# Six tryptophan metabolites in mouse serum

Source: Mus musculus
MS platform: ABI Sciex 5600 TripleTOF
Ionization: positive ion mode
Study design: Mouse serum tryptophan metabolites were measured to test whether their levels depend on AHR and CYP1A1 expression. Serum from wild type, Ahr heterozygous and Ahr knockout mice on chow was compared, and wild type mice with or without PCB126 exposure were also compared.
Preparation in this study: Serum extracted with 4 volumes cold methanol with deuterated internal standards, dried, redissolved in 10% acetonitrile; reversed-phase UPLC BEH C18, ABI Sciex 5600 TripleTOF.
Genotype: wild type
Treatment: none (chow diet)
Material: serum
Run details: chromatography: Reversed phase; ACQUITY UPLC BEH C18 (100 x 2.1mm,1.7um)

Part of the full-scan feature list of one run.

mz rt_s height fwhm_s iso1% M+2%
340.159 153 8.8e2 10 - -
122.096 153 6.6e2 10 - -
245.149 156 1.0e3 10 - -
302.170 156 2.4e2 10 - -
114.970 156 7.5e1 65 - -
185.114 156 4.8e1 16 - -
193.921 158 1.8e2 26 - -
55.007 158 1.3e2 26 - -
267.130 158 1.1e2 16 - -
165.054 158 6.4e1 8 - -
378.132 161 8.1e2 8 - -
185.079 161 4.5e2 18 - -
136.075 161 2.9e2 10 - -
234.946 161 2.2e2 31 - -
146.059 161 1.3e2 8 - -
274.013 161 1.2e2 16 - -
309.200 161 8.6e1 23 - -
177.948 161 7.7e1 36 - -
284.868 161 7.1e1 21 - -
371.600 161 6.8e1 18 - -
136.921 161 5.6e1 39 - -
131.117 161 5.2e1 10 - -
210.926 163 1.8e2 31 - -
384.310 163 1.8e2 16 - -
244.086 163 1.2e2 18 - -
60.044 163 3.8e1 23 - -
363.034 166 2.1e2 23 - -
119.087 166 9.2e1 57 - -
110.060 166 8.4e1 21 - -
59.049 166 5.0e1 28 - -
139.962 168 7.0e1 39 - -
204.055 168 4.2e1 13 - -
194.118 171 1.8e2 34 - -
358.201 171 1.5e2 49 - -
341.094 171 1.3e2 28 - -
186.955 171 1.2e2 36 - -
355.110 171 6.9e1 21 - -
131.967 171 6.6e1 41 - -
91.054 174 2.3e2 16 - -
183.076 174 7.8e1 16 - -
